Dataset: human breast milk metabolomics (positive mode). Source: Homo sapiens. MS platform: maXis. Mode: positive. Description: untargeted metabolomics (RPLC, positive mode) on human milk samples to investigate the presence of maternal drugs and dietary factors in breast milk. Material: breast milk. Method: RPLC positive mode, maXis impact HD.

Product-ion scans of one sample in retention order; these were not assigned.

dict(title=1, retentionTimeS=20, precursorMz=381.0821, Mz=[381.0807, 378.2747, 343.1149, 306.0773, 263.0565, 258.1139, 257.0643, 246.0460, 245.0456, 203.0413, 178.0916, 157.0305, 138.0547, 104.1060, 97.0322], height=[100, 3, 5, 4, 3, 5, 3, 5, 4, 4, 3, 4, 4, 3, 5])

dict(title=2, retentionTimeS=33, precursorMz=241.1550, Mz=[241.1558, 224.2211, 219.9554, 206.9404, 196.0988, 182.0884, 174.9698, 170.9154, 164.0725, 158.9419, 152.1077, 144.1032, 144.0748, 136.0780, 128.1119, 124.0775, 121.0365, 98.0974, 97.0361, 85.0294, 83.0503, 64.9480], height=[100, 8, 6, 8, 9, 8, 16, 8, 7, 7, 7, 7, 6, 14, 18, 7, 7, 8, 7, 7, 8, 7])

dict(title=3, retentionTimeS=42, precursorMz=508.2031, Mz=[365.1049, 279.0371, 234.9888, 229.0996, 182.0368, 168.0880, 167.1192, 167.0893, 166.0863, 163.0597, 150.0652, 149.0794, 149.0594, 146.0486, 145.0506, 136.0573, 131.0499, 121.0845, 120.0814, 103.0536, 92.0613, 91.0440], height=[3, 2, 2, 2, 2, 2, 3, 11, 58, 4, 2, 4, 12, 3, 4, 3, 5, 5, 100, 6, 3, 2])

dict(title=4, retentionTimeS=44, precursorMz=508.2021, Mz=[435.0540, 365.0992, 320.9504, 279.0340, 235.9678, 226.1123, 209.0475, 167.0896, 166.2055, 166.0873, 163.0634, 149.0615, 147.0752, 145.0498, 141.9994, 138.0530, 129.0621, 121.0862, 120.0809, 108.0697, 103.0546, 91.0443], height=[7, 15, 4, 4, 6, 5, 4, 14, 5, 45, 9, 6, 5, 12, 5, 4, 4, 11, 100, 4, 4, 6])

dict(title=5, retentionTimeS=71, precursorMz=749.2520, Mz=[605.1937, 604.1979, 603.1968, 593.3351, 522.9412, 511.9805, 441.1423, 365.1141, 321.0989, 318.0609, 286.0905, 279.0880, 254.1084, 240.1385, 239.1292, 238.1069, 236.0895, 234.1236, 198.0199, 186.0195, 145.0521, 124.0879], height=[12, 13, 55, 10, 11, 10, 38, 11, 24, 22, 9, 100, 10, 11, 11, 13, 9, 19, 20, 9, 10, 12])

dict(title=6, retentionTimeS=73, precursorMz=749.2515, Mz=[622.0307, 605.1858, 604.1907, 603.1958, 443.0132, 442.1476, 441.1447, 365.1056, 322.1092, 321.1011, 318.0631, 300.0585, 286.0946, 282.0418, 280.0891, 279.0918, 270.1057, 198.0229, 156.0116, 126.0559, 110.0438, 97.0341], height=[13, 15, 23, 54, 12, 25, 34, 14, 15, 38, 31, 14, 12, 16, 28, 100, 18, 15, 18, 14, 12, 15])

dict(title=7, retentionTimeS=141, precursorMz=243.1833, Mz=[188.9179, 128.1068, 124.1190, 123.1164, 119.0455, 105.0688, 104.0957, 103.0940, 102.1189, 102.0916, 100.9678, 95.0855, 94.9850, 93.0728, 91.0587, 89.9373, 86.0703, 85.0641, 84.0829, 81.0704, 79.0537, 72.9349], height=[6, 14, 6, 33, 7, 6, 7, 9, 8, 100, 6, 12, 6, 7, 8, 8, 6, 7, 20, 14, 10, 6])

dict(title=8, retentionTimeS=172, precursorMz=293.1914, Mz=[284.1898, 228.1244, 203.1103, 202.1077, 193.1368, 184.1697, 162.0771, 146.0579, 145.0499, 128.1083, 123.1167, 121.1017, 110.0993, 104.0937, 103.0962, 102.0909, 101.0230, 99.0447, 85.0879, 84.0787, 81.0696, 80.0560], height=[4, 4, 14, 100, 8, 6, 6, 5, 80, 9, 46, 8, 5, 6, 8, 82, 16, 9, 5, 11, 4, 4])

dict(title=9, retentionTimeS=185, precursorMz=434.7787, Mz=[434.7749, 403.2178, 374.9597, 336.9047, 335.2305, 334.7191, 308.9731, 302.1891, 268.0984, 241.1372, 239.0643, 232.1292, 228.1267, 203.1108, 202.1072, 183.0728, 145.0489, 124.1214, 123.1166, 102.0905, 101.0255, 84.0841], height=[11, 13, 11, 14, 15, 12, 11, 11, 13, 12, 11, 11, 24, 24, 100, 11, 30, 12, 21, 47, 12, 15])

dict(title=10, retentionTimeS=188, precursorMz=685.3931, Mz=[685.3864, 622.7842, 622.0393, 590.1067, 547.7870, 506.7329, 486.2813, 485.2847, 469.1058, 439.8815, 402.2129, 385.2661, 284.2249, 284.1823, 243.0930, 231.0926, 228.1302, 202.1097, 145.0505, 123.8386, 123.1173, 115.0394], height=[36, 9, 13, 9, 10, 10, 17, 34, 11, 11, 20, 11, 9, 18, 10, 9, 16, 100, 9, 10, 13, 10])

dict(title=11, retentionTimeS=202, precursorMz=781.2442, Mz=[781.2477, 637.1854, 636.1881, 635.1862, 619.1870, 480.1133, 475.1302, 474.1374, 473.1345, 354.0941, 353.0910, 335.0747, 318.0613, 313.0743, 312.0824, 311.0809, 226.1257, 198.0215, 156.0784, 156.0117, 129.0540, 124.0420], height=[9, 8, 15, 49, 9, 6, 10, 19, 85, 12, 68, 6, 27, 12, 15, 100, 5, 5, 12, 9, 10, 7])

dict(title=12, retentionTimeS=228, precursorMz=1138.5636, Mz=[1023.9915, 887.8885, 886.6688, 883.5167, 873.9295, 861.2299, 858.7291, 838.7501, 739.2925, 633.8348, 605.2533, 427.2365, 372.1715, 332.9766, 287.2049, 286.2220, 286.1762, 284.1676, 219.0983, 211.1457, 189.1244, 183.1475], height=[9, 9, 9, 8, 9, 8, 9, 10, 8, 10, 9, 9, 9, 8, 10, 12, 100, 9, 9, 17, 9, 17])

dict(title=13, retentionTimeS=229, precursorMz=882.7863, Mz=[807.9281, 698.3450, 586.2589, 583.9509, 556.9243, 529.2850, 492.1792, 463.2469, 369.6755, 302.1704, 286.1766, 258.1841, 249.1206, 227.0847, 212.1506, 211.1470, 195.1434, 189.1248, 183.1501, 157.1328, 86.0972, 84.0789], height=[9, 9, 8, 8, 9, 17, 8, 8, 8, 9, 100, 9, 8, 8, 8, 36, 8, 13, 17, 30, 25, 9])

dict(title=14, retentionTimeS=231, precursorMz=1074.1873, Mz=[946.0972, 939.7620, 904.3677, 898.4971, 896.3951, 846.3867, 812.7121, 667.2719, 401.2379, 385.2439, 357.2149, 315.1305, 302.1711, 287.1788, 286.1769, 284.1634, 244.0936, 211.1448, 197.1283, 189.1244, 183.1503, 171.0763], height=[2, 5, 2, 2, 3, 3, 3, 2, 7, 6, 3, 3, 4, 22, 100, 3, 7, 22, 3, 7, 23, 3])

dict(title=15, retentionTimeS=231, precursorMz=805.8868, Mz=[782.3129, 616.2574, 577.7468, 383.2279, 315.1350, 302.1739, 298.0999, 287.1788, 286.1772, 258.1165, 244.0905, 227.0689, 226.1212, 212.1524, 211.1447, 185.9951, 185.0583, 183.1487, 171.0895, 133.0621, 115.9386, 85.0752], height=[9, 12, 9, 9, 13, 11, 11, 13, 100, 15, 24, 10, 10, 10, 23, 9, 12, 46, 10, 18, 9, 9])

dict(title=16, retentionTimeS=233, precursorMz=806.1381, Mz=[722.6478, 693.9753, 629.3301, 388.2089, 378.6725, 365.1092, 350.7191, 287.1810, 286.1781, 216.0954, 212.1473, 211.1468, 189.0909, 184.1545, 183.1498, 180.1959, 172.0814, 165.0643, 133.0654, 102.0694, 101.0677, 89.9335], height=[20, 17, 17, 16, 17, 16, 19, 22, 100, 19, 24, 19, 18, 15, 73, 18, 17, 16, 17, 19, 22, 20])

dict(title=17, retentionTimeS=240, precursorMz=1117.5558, Mz=[1117.5544, 981.6121, 941.7427, 866.8113, 851.3872, 824.4149, 811.3511, 775.8556, 774.8593, 774.3554, 725.3238, 692.2311, 668.8036, 543.2463, 401.2389, 385.2469, 302.0973, 287.1829, 286.1777, 184.1528, 183.1534, 126.0549], height=[9, 7, 7, 7, 8, 7, 7, 9, 10, 11, 9, 9, 9, 8, 8, 13, 12, 18, 100, 10, 14, 8])

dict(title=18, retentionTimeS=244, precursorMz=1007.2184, Mz=[863.4772, 729.4009, 726.3996, 644.8477, 644.3632, 588.3136, 484.2759, 426.2353, 415.2546, 371.1906, 315.2018, 298.1750, 280.1656, 258.1071, 252.1076, 230.1135, 212.0995, 205.1192, 197.1279, 183.1516, 136.0761, 110.0718], height=[43, 56, 40, 60, 49, 63, 52, 66, 49, 63, 61, 61, 69, 73, 47, 55, 42, 100, 57, 54, 82, 66])

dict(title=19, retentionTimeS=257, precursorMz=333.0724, Mz=[333.0701, 331.2213, 291.0590, 278.9118, 255.1241, 234.2549, 223.0468, 214.9515, 212.1049, 211.0091, 209.0731, 204.9432, 202.1130, 198.0723, 170.9666, 160.9649, 160.0985, 149.0576, 141.0406, 124.1152, 118.9989, 105.0377], height=[100, 8, 7, 8, 12, 12, 8, 10, 9, 10, 8, 12, 9, 9, 14, 12, 8, 8, 7, 12, 10, 14])

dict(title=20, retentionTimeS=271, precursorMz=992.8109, Mz=[933.5124, 863.4766, 729.3989, 721.4634, 603.3569, 572.8257, 572.3248, 495.2948, 426.2345, 396.2208, 365.2084, 351.1769, 282.1799, 280.1659, 230.1110, 211.1457, 205.1197, 197.1292, 183.1503, 169.1348, 136.0764, 110.0734], height=[38, 41, 42, 57, 59, 38, 74, 38, 51, 44, 44, 43, 41, 65, 74, 52, 60, 93, 39, 100, 56, 39])

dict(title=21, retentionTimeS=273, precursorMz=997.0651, Mz=[863.4771, 729.4137, 721.4632, 716.4414, 594.8328, 588.3635, 495.2921, 456.7778, 456.2851, 449.2286, 426.2357, 396.2237, 282.1813, 280.1708, 258.1061, 230.1155, 205.1207, 197.1302, 184.1557, 169.1357, 136.0745, 84.0433], height=[36, 32, 38, 31, 29, 30, 34, 30, 48, 30, 47, 46, 29, 32, 30, 33, 100, 97, 33, 37, 32, 34])

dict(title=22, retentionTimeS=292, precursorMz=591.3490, Mz=[279.1934, 278.1906, 234.1367, 233.1327, 191.0864, 117.0706, 105.0692], height=[22, 100, 6, 14, 4, 7, 4])

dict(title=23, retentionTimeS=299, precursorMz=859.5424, Mz=[612.3469, 583.8260, 507.2263, 474.7796, 460.2312, 354.1780, 327.1744, 295.1714, 245.1253, 231.1135, 226.1201, 212.1488, 211.1463, 200.1383, 198.1229, 197.1295, 183.1490, 169.1345, 136.0786, 129.1023, 120.0801, 110.0710], height=[20, 24, 22, 21, 21, 35, 25, 20, 20, 21, 100, 25, 49, 29, 36, 20, 65, 36, 20, 25, 47, 21])

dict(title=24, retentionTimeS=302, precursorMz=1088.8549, Mz=[713.3650, 624.3718, 436.2504, 399.2216, 371.2294, 358.1819, 339.2070, 323.1708, 286.1402, 268.1293, 226.1186, 211.1443, 205.1187, 204.0869, 199.1455, 198.1252, 197.1290, 183.1494, 169.1324, 168.0663, 138.0561, 110.0732], height=[30, 25, 23, 39, 24, 33, 27, 32, 36, 35, 100, 49, 31, 27, 28, 38, 24, 61, 41, 26, 38, 24])

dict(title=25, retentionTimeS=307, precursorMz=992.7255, Mz=[672.8796, 624.3722, 565.3078, 453.2420, 439.2716, 354.1737, 341.1751, 327.1671, 318.1400, 294.1734, 284.1268, 226.1174, 211.1449, 198.1269, 197.1306, 183.1469, 169.1343, 136.0782, 129.1051, 120.0804, 101.0705, 84.0465], height=[19, 27, 17, 17, 17, 23, 19, 19, 20, 17, 20, 100, 32, 20, 23, 24, 18, 18, 21, 18, 20, 23])

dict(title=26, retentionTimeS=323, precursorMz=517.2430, Mz=[457.1788, 451.3618, 364.8680, 351.0846, 348.9091, 338.9719, 335.2586, 308.0523, 279.0108, 265.1003, 261.0476, 260.2260, 258.2117, 257.2123, 184.1778, 183.1768, 179.1437, 166.1671, 164.9216, 155.0099, 98.9836, 95.0868], height=[9, 8, 8, 9, 8, 9, 10, 8, 8, 9, 13, 10, 25, 100, 9, 9, 9, 10, 9, 15, 11, 8])

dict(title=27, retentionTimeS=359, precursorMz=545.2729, Mz=[489.9281, 457.1190, 434.8424, 428.9350, 398.2488, 392.8958, 375.2765, 323.0763, 286.2452, 285.2939, 285.2437, 272.7278, 261.0354, 241.8329, 240.0895, 229.2110, 182.9254, 173.0265, 155.0106, 150.9527, 98.9825, 95.0858], height=[12, 9, 9, 10, 9, 9, 12, 9, 15, 9, 100, 9, 13, 10, 9, 9, 9, 11, 23, 10, 12, 11])

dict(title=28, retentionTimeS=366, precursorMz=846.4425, Mz=[437.1938, 432.2362, 417.2169, 416.2152, 415.2117, 295.1182, 282.1431, 281.1383, 147.0657, 136.0841, 135.0810, 133.0661, 129.0547, 120.0893, 119.0862, 107.0866], height=[22, 2, 3, 16, 81, 3, 4, 28, 6, 6, 41, 2, 6, 9, 100, 2])

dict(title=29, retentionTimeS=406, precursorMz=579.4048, Mz=[579.4045, 425.1823, 423.1930, 398.2732, 397.2390, 396.2411, 379.2291, 357.2454, 349.1522, 348.1550, 347.1505, 329.1372, 324.2019, 323.1986, 322.2037, 311.1271, 309.1343, 291.1222, 257.2097, 183.1735, 157.0692, 123.1157], height=[100, 2, 2, 1, 6, 2, 2, 2, 3, 2, 6, 2, 2, 6, 3, 1, 2, 1, 8, 4, 2, 1])

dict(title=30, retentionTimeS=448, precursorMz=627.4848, Mz=[575.9987, 452.8399, 415.8692, 401.9894, 365.1077, 356.1745, 353.2647, 351.2508, 334.0863, 327.2365, 327.1891, 326.2414, 325.2376, 323.2859, 323.2537, 322.1995, 321.2340, 321.2055, 285.2418, 193.1919, 182.0192, 155.0328], height=[5, 4, 5, 5, 8, 5, 5, 5, 4, 6, 6, 45, 100, 5, 10, 5, 5, 7, 5, 5, 6, 5])

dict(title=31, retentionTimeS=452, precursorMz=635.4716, Mz=[635.4722, 451.2234, 434.2192, 426.2744, 425.2691, 424.2782, 407.2648, 379.1827, 377.1867, 375.1853, 359.1709, 352.2370, 351.2335, 350.2379, 331.2192, 307.2263, 286.2461, 285.2446, 241.0277, 226.1144, 211.2070, 157.0683], height=[100, 2, 1, 1, 4, 1, 1, 1, 2, 2, 1, 1, 4, 1, 1, 1, 1, 5, 1, 1, 2, 1])

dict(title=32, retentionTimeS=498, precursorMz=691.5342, Mz=[691.5353, 481.2544, 479.2570, 463.2419, 454.3086, 453.3058, 452.3079, 435.2919, 407.2133, 405.2171, 389.2024, 387.2084, 379.2654, 378.2693, 359.7517, 359.2480, 335.2537, 313.2766, 241.0257, 240.1303, 239.2404, 109.1030], height=[100, 1, 2, 1, 1, 2, 1, 1, 1, 4, 1, 2, 3, 1, 1, 2, 1, 5, 2, 1, 2, 1])

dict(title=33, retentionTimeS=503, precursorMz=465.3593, Mz=[465.3586, 421.3479, 403.3301, 375.2450, 353.2348, 320.1558, 318.8198, 314.7934, 273.1800, 267.1519, 246.8875, 239.1499, 235.0972, 231.0519, 201.0228, 198.9790, 181.0284, 171.1417, 165.0939, 114.9571, 112.0725, 98.9871], height=[100, 9, 10, 9, 17, 9, 11, 11, 9, 9, 9, 10, 10, 9, 10, 10, 9, 26, 10, 10, 9, 9])

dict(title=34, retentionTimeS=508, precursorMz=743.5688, Mz=[743.5690, 740.5371, 661.4916, 527.2029, 479.3207, 478.3258, 461.3072, 439.3305, 416.2185, 415.2200, 413.2216, 406.2842, 405.2786, 404.2824, 387.1832, 385.7574, 266.2671, 265.2556, 263.0613, 247.2455, 231.0167, 191.0022], height=[100, 1, 1, 1, 4, 1, 1, 1, 1, 3, 2, 1, 2, 2, 2, 1, 1, 2, 1, 1, 1, 1])

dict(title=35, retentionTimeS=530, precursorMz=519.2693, Mz=[519.2670, 517.3854, 473.1676, 427.2754, 405.1709, 363.1762, 307.1118, 293.1239, 289.1121, 283.3378, 251.0516, 247.8675, 232.1210, 219.1190, 191.1843, 190.9013, 184.9026, 149.1359, 140.9893, 107.9658, 90.9823, 89.0660], height=[100, 7, 6, 8, 7, 24, 6, 6, 6, 6, 7, 7, 6, 6, 6, 6, 6, 6, 8, 6, 6, 10])

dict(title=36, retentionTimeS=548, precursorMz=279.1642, Mz=[238.2742, 234.1406, 231.1360, 222.1229, 219.1172, 219.0584, 209.1349, 203.0903, 198.9672, 190.0929, 179.0843, 178.0738, 178.0499, 177.0990, 149.0268, 134.0956, 129.0746, 121.0333, 117.0759, 105.0705, 101.0630, 85.0072], height=[9, 14, 8, 8, 8, 14, 7, 7, 9, 9, 7, 12, 8, 7, 100, 9, 9, 11, 8, 9, 10, 8])

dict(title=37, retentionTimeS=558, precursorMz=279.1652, Mz=[254.9201, 222.1207, 210.9044, 203.8937, 203.0912, 201.0511, 178.0759, 175.8742, 156.0790, 155.0921, 150.0316, 149.0280, 137.0623, 121.0324, 117.0698, 111.0495, 109.1076, 107.0907, 107.0598, 101.0621, 91.0584, 87.0466], height=[6, 6, 7, 7, 11, 11, 7, 7, 7, 11, 6, 100, 7, 15, 11, 6, 7, 7, 6, 7, 7, 7])

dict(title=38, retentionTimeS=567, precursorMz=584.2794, Mz=[584.2778, 434.7306, 302.1203, 301.1729, 300.1484, 299.1479, 299.0152, 298.7231, 286.1412, 284.1368, 283.1479, 274.2248, 271.1482, 271.1200, 269.1380, 261.1545, 227.1247, 224.1144, 210.0779, 133.0940, 122.0632, 101.0767], height=[13, 10, 8, 9, 32, 100, 8, 9, 32, 8, 10, 8, 14, 9, 9, 8, 8, 9, 8, 8, 8, 10])

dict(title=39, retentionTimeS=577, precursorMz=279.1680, Mz=[248.1442, 234.1435, 219.0581, 218.1177, 217.1148, 217.0913, 205.1080, 195.0357, 191.0915, 184.2160, 180.0975, 173.0568, 172.1004, 155.0935, 150.0303, 149.0287, 129.0742, 121.0309, 120.1015, 115.0578, 105.0403, 56.0052], height=[10, 9, 10, 8, 11, 9, 16, 10, 9, 8, 10, 8, 10, 9, 23, 100, 9, 10, 11, 8, 11, 8])

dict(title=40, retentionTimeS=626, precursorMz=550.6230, Mz=[550.6264, 533.3738, 413.1692, 385.0925, 358.1992, 321.1129, 315.2188, 287.9319, 287.1566, 281.2887, 263.1414, 226.9550, 179.1509, 175.0349, 158.9438, 135.1223, 133.0928, 129.0548, 115.0729, 101.0694, 90.9779, 80.9476], height=[100, 12, 14, 12, 11, 12, 13, 12, 12, 12, 12, 11, 13, 11, 14, 11, 12, 12, 13, 17, 12, 12])

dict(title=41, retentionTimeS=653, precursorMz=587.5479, Mz=[587.5485, 585.3948, 551.1793, 515.5009, 452.1650, 383.0027, 369.1182, 365.1043, 341.9417, 315.1923, 271.1034, 254.1028, 241.0981, 227.1300, 223.0532, 216.9325, 195.0298, 185.0775, 175.0963, 161.0164, 149.9946, 139.1126], height=[100, 20, 10, 8, 9, 8, 8, 14, 8, 9, 9, 9, 8, 8, 9, 8, 8, 8, 8, 10, 9, 10])

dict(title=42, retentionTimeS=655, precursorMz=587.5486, Mz=[587.5486, 585.2972, 543.4269, 543.1257, 419.3316, 387.1607, 382.9947, 315.1898, 284.9156, 271.1612, 257.2526, 255.0591, 195.0602, 181.1609, 165.9341, 162.9999, 133.0858, 131.0344, 129.9875, 95.0859, 87.0484, 60.0459], height=[100, 5, 6, 5, 6, 5, 5, 10, 6, 6, 6, 6, 6, 7, 5, 5, 7, 6, 7, 7, 5, 7])

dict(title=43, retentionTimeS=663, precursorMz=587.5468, Mz=[587.5461, 585.4519, 585.4058, 530.3962, 529.3012, 475.3116, 474.3135, 470.9529, 418.2570, 362.1924, 338.1611, 315.1930, 311.9539, 295.0353, 286.1339, 284.9616, 269.1346, 256.9330, 255.0649, 216.9687, 119.0475, 111.9977], height=[100, 16, 13, 10, 10, 15, 37, 11, 16, 13, 10, 14, 10, 10, 10, 11, 9, 9, 15, 17, 9, 10])

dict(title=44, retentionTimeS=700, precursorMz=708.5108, Mz=[665.4551, 664.4575, 663.4526, 611.4014, 610.4125, 609.3975, 608.3928, 607.4766, 607.3919, 595.2646, 552.3290, 551.3287, 551.2251, 521.4111, 497.2676, 496.3509, 496.2696, 495.2657, 440.2080, 439.2022, 383.1413, 117.0521], height=[4, 24, 69, 3, 5, 8, 35, 4, 68, 3, 41, 100, 3, 3, 7, 4, 35, 79, 8, 27, 3, 3])

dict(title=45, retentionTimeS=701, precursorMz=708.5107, Mz=[665.4622, 664.4600, 663.4529, 609.3951, 608.3936, 607.4999, 607.3906, 554.3317, 553.3338, 552.3320, 551.4363, 551.3273, 497.2718, 496.2680, 495.3407, 495.2672, 440.2097, 439.2043, 438.4436, 383.1461, 363.1698, 247.2103], height=[12, 37, 64, 15, 32, 4, 94, 5, 6, 39, 3, 100, 4, 31, 6, 91, 6, 32, 4, 8, 4, 5])

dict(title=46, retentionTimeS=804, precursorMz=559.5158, Mz=[559.5159, 557.1758, 503.3445, 425.2260, 327.0175, 321.1808, 319.0505, 288.1548, 269.0832, 254.9865, 249.1919, 218.9299, 216.9745, 213.0028, 191.0215, 189.0104, 184.9771, 172.1019, 148.9814, 120.9834, 108.0114, 87.0481], height=[100, 7, 5, 5, 5, 5, 5, 5, 4, 4, 5, 5, 9, 6, 5, 7, 6, 4, 6, 5, 5, 6])

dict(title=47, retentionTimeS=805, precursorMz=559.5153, Mz=[559.5162, 537.8785, 517.2740, 490.4331, 473.8303, 457.2795, 357.0870, 354.9791, 287.1267, 266.1106, 255.0628, 235.1282, 231.0984, 219.0585, 216.9719, 209.0796, 186.1139, 148.9814, 146.1121, 121.0644, 120.9878, 104.9980], height=[100, 4, 4, 4, 4, 4, 4, 4, 4, 4, 4, 4, 5, 7, 5, 4, 4, 7, 4, 4, 4, 4])

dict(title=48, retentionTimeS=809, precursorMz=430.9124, Mz=[376.2163, 365.1046, 360.2061, 303.8066, 286.1410, 279.2030, 261.1050, 255.1266, 249.1861, 241.1407, 227.0275, 226.9654, 224.0840, 207.1146, 203.0583, 177.0133, 172.0970, 158.9633, 132.9846, 129.9850, 111.1160, 90.9746], height=[15, 100, 14, 13, 14, 15, 13, 15, 14, 13, 13, 15, 18, 13, 15, 24, 15, 93, 14, 13, 14, 16])

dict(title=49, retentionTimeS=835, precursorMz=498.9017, Mz=[497.2409, 495.2323, 383.2987, 366.1075, 365.1063, 327.2308, 318.2928, 284.9596, 255.0228, 231.1200, 226.9513, 213.1055, 181.0835, 177.0131, 162.9921, 158.9649, 135.0007, 133.0859, 115.9581, 101.0680, 91.9794, 90.9769], height=[13, 13, 15, 25, 100, 13, 11, 11, 12, 12, 48, 11, 14, 12, 13, 46, 12, 11, 11, 11, 15, 32])

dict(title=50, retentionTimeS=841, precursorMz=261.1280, Mz=[261.1278, 220.1687, 219.1317, 216.1217, 216.0896, 204.1388, 190.8958, 183.0895, 174.0692, 161.0990, 158.9596, 127.1097, 123.0438, 122.0579, 121.0607, 115.9626, 107.9648, 107.0928, 107.0496, 103.0524, 98.0792, 94.9837], height=[100, 11, 8, 8, 7, 6, 6, 6, 7, 8, 6, 8, 6, 7, 7, 9, 8, 9, 7, 7, 7, 6])
